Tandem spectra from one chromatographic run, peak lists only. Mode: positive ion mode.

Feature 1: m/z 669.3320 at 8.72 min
#M/Z;Relative
181.0261;188
245.0939;75
283.1096;123
313.1200;313
369.1825;1000
501.1443;42
557.2069;559
613.2693;944
669.3315;435

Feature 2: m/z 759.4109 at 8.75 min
#M/Z;Relative
184.0736;586
189.0314;42
227.0688;98
241.0620;134
245.0940;164
283.2637;66
401.2087;1000
575.3492;91
701.3579;183

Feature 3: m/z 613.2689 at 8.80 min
#M/Z;Relative
181.0264;80
189.0315;50
227.0474;59
245.0942;90
283.1100;129
313.1204;1000
369.1831;307
501.1447;87
557.2076;843
613.2703;399

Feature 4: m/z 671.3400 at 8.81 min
#M/Z;Relative
181.0262;230
182.0298;54
245.0940;86
246.0976;45
283.1096;102
284.1130;77
313.1202;232
314.1237;212
315.1263;58
369.1828;624
370.1864;852
371.1887;280
557.2074;144
558.2101;521
559.2123;296
613.2687;127
614.2725;1000
615.2761;670
671.3373;370

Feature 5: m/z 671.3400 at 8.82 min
#M/Z;Relative
369.1863;44
370.1876;59
558.1940;64
613.3661;140
614.2712;1000
615.1608;363

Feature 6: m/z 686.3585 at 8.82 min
#M/Z;Relative
120.9643;545
122.9519;511
133.0864;1000
140.9946;595
184.0730;981
200.9888;527
230.8748;653
257.1916;548
384.1339;556
455.1143;571
507.2521;705
532.1453;645
550.7303;584
591.9986;608
609.2859;610
628.4415;682

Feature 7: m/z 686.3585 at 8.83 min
#M/Z;Relative
351.8427;50
381.2257;56
413.2452;94
430.2541;44
431.0472;99
459.3584;45
477.3514;47
483.4627;53
496.3799;78
510.6005;65
534.3020;53
540.3521;97
546.4464;44
551.8862;79
571.4676;93
583.2683;57
584.3574;52
588.3949;89
592.4022;84
596.3626;65
599.2392;45
601.3476;155
612.7778;51
623.3177;61
626.2866;174
627.4238;138
628.4520;178
636.6436;46
637.3896;106
641.4692;51
642.6371;53
645.7997;54
651.4678;79
654.4208;101
668.6115;459
669.4859;1000

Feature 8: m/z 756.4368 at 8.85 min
#M/Z;Relative
245.0939;43
283.1097;62
313.1201;186
369.1826;504
557.2068;410
613.2693;1000
669.3315;665

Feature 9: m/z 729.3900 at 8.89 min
#M/Z;Relative
433.1782;47
613.2337;92
614.3833;152
625.7285;48
641.3179;146
644.2856;114
653.3843;54
669.2966;320
670.2935;1000
671.4093;304
710.5040;60
711.4397;201
712.3401;47
729.3845;391

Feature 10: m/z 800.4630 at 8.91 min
#M/Z;Relative
394.1238;145
417.2902;122
485.3449;170
489.2377;122
550.6956;181
582.0410;133
596.4987;219
640.3207;127
657.1549;267
663.4260;148
669.2974;136
670.4586;151
691.2593;170
695.1083;161
697.3979;152
708.2219;132
709.3361;139
715.3857;857
716.2595;275
718.2664;213
726.4917;263
739.6174;177
740.3484;644
741.3419;385
742.2996;317
743.3024;136
744.2801;134
757.5323;207
764.4988;142
765.7474;190
768.4575;351
771.3420;132
781.5145;338
782.3942;974
783.2953;373
800.4556;1000

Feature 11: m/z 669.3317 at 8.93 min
#M/Z;Relative
181.0261;187
245.0938;83
283.1095;125
313.1199;319
369.1825;1000
501.1447;44
557.2068;559
613.2692;947
669.3314;435

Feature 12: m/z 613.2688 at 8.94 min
#M/Z;Relative
181.0262;79
189.0314;50
227.0471;54
245.0940;83
283.1097;133
313.1201;1000
369.1827;323
501.1442;81
557.2071;841
613.2693;395

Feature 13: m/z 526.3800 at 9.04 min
#M/Z;Relative
184.0067;256
184.9916;90
507.3466;1000
508.2892;402

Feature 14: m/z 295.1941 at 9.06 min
#M/Z;Relative
95.0524;59
109.1148;64
111.0309;55
123.0865;119
137.0898;94
139.1554;68
149.1371;149
154.0988;67
154.8449;66
156.9135;53
177.0760;114
179.2229;59
180.1385;183
181.0873;110
183.1609;70
193.0997;63
195.2366;151
203.1556;60
207.1580;97
209.0871;45
217.1934;95
221.2195;64
235.1389;101
237.1128;193
237.9436;70
239.0825;51
245.0381;49
249.1129;49
251.2283;60
252.2447;46
259.2393;166
263.1560;178
267.2500;58
274.3000;57
277.2588;1000
278.2520;141

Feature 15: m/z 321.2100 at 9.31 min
#M/Z;Relative
123.1098;46
137.0888;79
149.0364;59
163.1418;65
174.9420;43
181.1575;63
188.2073;50
191.1807;61
192.9431;44
195.1565;106
210.9719;54
219.0246;57
223.2305;48
226.8742;36
233.2338;115
245.1376;36
251.2234;42
261.1781;119
263.2412;70
271.2642;44
275.2021;87
279.3331;58
289.2888;52
293.2665;62
303.2367;832
304.2542;129
321.2084;1000

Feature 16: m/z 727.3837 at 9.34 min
#M/Z;Relative
106.0175;259
123.0412;473
137.0584;388
181.0844;319
184.0719;1000
185.0897;301
197.0779;885
209.0820;353
211.0925;637
225.9405;300
229.8411;309
271.1175;610
283.1165;423
285.1295;379
309.1700;329
326.8050;319
327.2253;646
335.8002;294
345.1548;360
357.1520;360
369.2130;790
371.1716;420
418.9828;231
460.2438;381
508.9497;286
538.7566;290
613.2817;348
669.3268;399

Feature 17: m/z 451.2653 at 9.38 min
#M/Z;Relative
123.1418;58
136.9960;42
213.0564;97
265.1552;48
321.2082;100
364.2783;46
377.0802;62
391.0845;144
393.2411;88
403.1872;56
405.3403;42
415.3785;140
419.4619;47
420.4537;97
421.2911;64
432.3070;168
433.2904;1000
434.2786;142
442.9538;48

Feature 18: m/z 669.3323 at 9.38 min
#M/Z;Relative
165.0311;65
181.0261;77
195.0418;1000
245.0941;46
283.1100;48
307.1096;46
313.1201;114
363.1725;128
369.1830;440
501.1438;41
557.2065;666
613.2690;825

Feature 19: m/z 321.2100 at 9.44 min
#M/Z;Relative
95.0421;41
109.0323;99
111.0856;65
121.0271;44
125.1041;52
149.1197;67
167.2066;69
187.1197;62
190.9128;57
193.0574;150
195.0896;238
197.1412;72
223.1886;77
247.0904;64
249.2953;43
261.1835;210
263.1993;59
265.1460;63
275.2508;134
285.1454;255
303.0667;1000
304.0939;165

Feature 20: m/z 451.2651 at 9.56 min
#M/Z;Relative
211.0346;50
212.9588;330
320.8995;46
337.2497;40
346.9816;51
361.2086;117
363.2704;60
377.0656;596
391.2217;188
393.1771;84
405.3106;57
415.2140;173
416.1181;50
432.4107;78
433.2417;1000
434.2119;73
435.1588;49

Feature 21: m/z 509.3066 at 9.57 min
#M/Z;Relative
101.9486;64
102.9326;79
104.1069;1000
119.9683;67
128.9541;139
175.9489;115
181.0268;113
184.0734;353
210.8131;69
213.0463;69
240.0997;337
242.9338;167
243.1644;77
280.7455;75
296.7143;79
308.8032;71
321.3134;68
345.0099;119
368.3238;373
426.9798;122
435.1101;67
449.2884;88
467.2104;99
490.9447;340

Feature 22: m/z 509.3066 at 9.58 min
#M/Z;Relative
351.2920;48
359.2820;42
368.3194;85
379.2114;59
421.3467;81
423.2439;43
435.0928;136
448.3549;60
449.3250;222
451.3444;83
467.2217;52
473.2982;101
477.4391;117
490.3646;125
491.3457;1000
492.2965;122

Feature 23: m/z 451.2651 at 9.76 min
#M/Z;Relative
123.1068;54
189.0161;65
247.2456;58
265.1893;72
321.2548;61
351.4210;41
352.2908;41
363.3435;101
366.0622;42
377.2135;90
390.8086;59
391.4343;107
393.3006;77
415.3659;69
419.3183;101
432.3287;183
433.3266;1000
434.3134;244

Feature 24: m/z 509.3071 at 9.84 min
#M/Z;Relative
104.1070;1000
105.1102;45
124.9999;99
166.0631;52
181.0264;303
184.0737;400
240.0999;458
321.2114;45
490.9460;41

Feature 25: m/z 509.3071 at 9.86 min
#M/Z;Relative
104.0994;252
125.0269;122
180.8974;426
184.0217;228
193.0177;46
240.0720;1000
240.9463;108
265.0650;44
321.2147;61
324.9142;49
327.1890;58
347.2030;47
351.1931;54
364.9809;45
395.0653;180
417.0076;56
418.8955;46
421.3472;110
429.2984;57
431.2727;45
433.4697;44
435.2343;164
449.3096;395
450.1656;205
451.2402;117
462.3849;47
463.1847;83
464.9616;55
467.1187;61
473.3651;124
477.1289;230
479.1011;84
490.5769;385
491.3238;970
492.2480;154
497.2858;105

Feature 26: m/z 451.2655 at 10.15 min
#M/Z;Relative
253.1466;49
268.2708;55
279.2796;85
300.2547;72
335.2847;46
363.2679;41
377.3300;76
383.3895;52
387.3894;42
390.8088;63
391.4370;130
392.3036;45
393.4789;81
401.4536;56
405.3998;49
408.7208;54
415.4310;185
419.4659;101
423.3633;41
432.5095;114
433.3981;1000
434.3688;175
442.7195;134

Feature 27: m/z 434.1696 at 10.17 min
#M/Z;Relative
101.0468;48
123.0695;81
125.1682;61
139.1277;66
157.1407;46
167.0500;62
177.0526;79
181.1910;67
191.1802;45
223.0560;54
236.9742;157
247.1492;60
303.1970;62
304.2406;119
321.9736;45
322.8788;91
341.0314;79
345.2898;68
347.0736;67
350.2757;46
357.2000;60
360.1887;111
373.9836;130
374.9061;91
376.1374;125
378.3381;94
384.1064;48
385.1398;866
397.4041;72
398.2389;58
399.2236;91
401.9304;91
402.8665;57
415.3756;279
416.3173;1000
417.3267;888

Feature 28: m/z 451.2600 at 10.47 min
#M/Z;Relative
137.0039;50
177.0710;42
239.2278;42
347.3577;45
363.1756;44
366.0436;59
377.1982;75
391.1637;105
393.2009;105
405.3168;100
408.3441;52
415.2759;76
419.3902;70
432.3045;96
433.2915;1000
434.2769;83

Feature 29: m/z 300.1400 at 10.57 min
#M/Z;Relative
83.0503;78
97.9675;54
102.1244;55
113.0273;92
114.0969;50
123.0775;75
136.9652;90
152.0088;44
153.0507;55
159.0970;40
164.9205;75
165.9997;83
167.9669;82
169.1604;56
195.0185;75
196.0617;65
199.9002;94
211.9551;232
225.0359;45
235.9869;68
238.1870;57
239.9994;321
241.1206;96
242.0869;69
244.0957;71
250.1591;42
254.1021;57
255.0876;150
257.2062;53
264.2524;191
265.1190;90
268.2162;137
272.1624;95
282.1227;1000
283.1383;923

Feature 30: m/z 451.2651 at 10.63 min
#M/Z;Relative
251.1093;41
281.3408;45
293.2495;41
315.2944;52
351.1237;52
363.2316;63
365.7834;50
391.3074;171
393.2769;64
405.2918;53
406.9602;45
409.3580;80
415.2500;88
419.2645;72
433.1839;1000
434.2584;147

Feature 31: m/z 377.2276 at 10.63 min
#M/Z;Relative
95.0848;79
123.0804;137
216.1211;51
217.0546;70
235.0642;304
261.0432;1000
279.0539;436
290.0017;62
290.2841;61
332.3905;67
360.8523;56

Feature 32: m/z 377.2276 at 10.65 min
#M/Z;Relative
123.0262;128
125.1289;52
136.9754;60
149.0284;67
152.9901;44
164.1483;42
177.0509;73
181.1049;51
193.2259;41
205.2552;72
208.9808;94
223.1593;60
229.1648;81
233.2564;44
235.1410;82
247.1069;99
251.0983;108
261.0275;312
277.1418;42
279.2395;171
305.1118;92
307.2204;48
317.0624;163
319.2013;183
327.1715;49
335.2626;41
341.2412;118
345.2829;42
355.0780;50
359.2589;1000
360.1072;114
369.1677;71

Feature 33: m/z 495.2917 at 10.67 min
#M/Z;Relative
121.0525;44
188.9850;63
196.8601;47
199.0670;60
208.9228;54
237.1776;79
279.0750;55
335.1211;65
337.2087;46
365.2379;71
375.0377;91
377.2307;69
383.1210;115
391.2950;43
395.2433;79
407.3522;82
408.3248;97
415.1212;95
417.2716;89
419.2532;54
421.1627;130
431.3913;78
434.5254;105
435.3101;300
436.1592;84
437.2390;508
439.1378;572
449.4011;62
453.1670;57
459.3232;85
460.2934;90
463.2920;83
476.3331;70
477.3690;1000
478.3722;150
487.0215;62

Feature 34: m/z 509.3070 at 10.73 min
#M/Z;Relative
95.0850;249
98.8551;148
107.9671;227
175.9480;297
197.0790;176
242.9321;420
254.7167;217
301.9358;160
426.9846;217
434.2413;159
487.8662;170
490.9464;1000

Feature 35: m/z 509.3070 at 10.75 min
#M/Z;Relative
201.0394;51
251.1460;63
283.8074;63
287.1269;43
337.2317;45
341.3720;43
346.3077;43
361.2707;58
377.3398;45
393.2176;50
395.2787;60
397.3896;46
403.3069;73
404.4177;77
405.3660;70
407.3357;49
417.2270;95
421.3866;243
431.2300;72
435.2386;99
446.3705;90
449.3450;237
450.2246;81
451.2844;251
462.4609;58
465.3887;56
473.4284;194
477.3506;53
490.2141;214
491.3991;1000
492.4575;238
497.3419;86
500.7787;109

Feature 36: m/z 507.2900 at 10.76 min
#M/Z;Relative
104.9926;131
107.9662;130
108.8709;119
123.0420;698
126.1411;126
133.0853;351
137.0573;606
164.9211;151
173.9508;242
179.0689;138
197.0784;644
204.1993;129
206.8295;133
211.0941;631
211.1644;157
225.0026;150
226.2792;108
251.1237;166
271.1157;519
285.1325;361
309.7332;157
343.1347;157
345.1581;160
419.1985;160
425.9942;129
460.9421;151
470.4016;182
488.9493;1000
489.9525;179
499.3766;137

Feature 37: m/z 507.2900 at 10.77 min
#M/Z;Relative
123.0281;88
177.1467;99
197.1413;65
211.1079;152
237.2661;70
253.2439;65
271.1344;74
283.2065;163
285.1578;131
313.2475;93
335.3047;67
359.2119;83
363.3689;63
364.4294;88
399.2454;67
415.2800;96
417.0854;69
419.2343;342
422.4998;103
433.2270;201
446.4992;85
447.1709;255
449.2975;190
460.4594;65
461.3656;110
463.2308;149
470.4076;165
471.3811;200
472.4066;62
473.2664;93
475.3350;189
488.3680;481
489.3406;1000
490.3878;165
498.4284;494
499.3295;72

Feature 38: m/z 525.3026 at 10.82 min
#M/Z;Relative
104.1069;383
105.1100;63
107.9668;347
184.0736;1000
185.0774;168
440.4502;41
507.3702;59

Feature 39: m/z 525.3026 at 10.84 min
#M/Z;Relative
184.0714;194
185.0692;64
395.2041;40
440.5042;135
451.3034;46
465.2940;77
466.4043;47
467.3303;121
489.3976;49
506.3433;566
507.4130;1000
508.4352;257

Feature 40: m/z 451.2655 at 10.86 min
#M/Z;Relative
122.9688;44
151.0576;44
211.1622;42
295.1789;47
363.2118;78
377.2212;117
389.2783;40
390.2407;57
391.1985;173
392.2797;74
393.2603;173
405.3330;88
409.3199;40
410.1981;69
415.3133;97
419.3046;109
432.1921;158
433.2568;1000
434.3483;184

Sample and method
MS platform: LTQ Velos ETD
Preparation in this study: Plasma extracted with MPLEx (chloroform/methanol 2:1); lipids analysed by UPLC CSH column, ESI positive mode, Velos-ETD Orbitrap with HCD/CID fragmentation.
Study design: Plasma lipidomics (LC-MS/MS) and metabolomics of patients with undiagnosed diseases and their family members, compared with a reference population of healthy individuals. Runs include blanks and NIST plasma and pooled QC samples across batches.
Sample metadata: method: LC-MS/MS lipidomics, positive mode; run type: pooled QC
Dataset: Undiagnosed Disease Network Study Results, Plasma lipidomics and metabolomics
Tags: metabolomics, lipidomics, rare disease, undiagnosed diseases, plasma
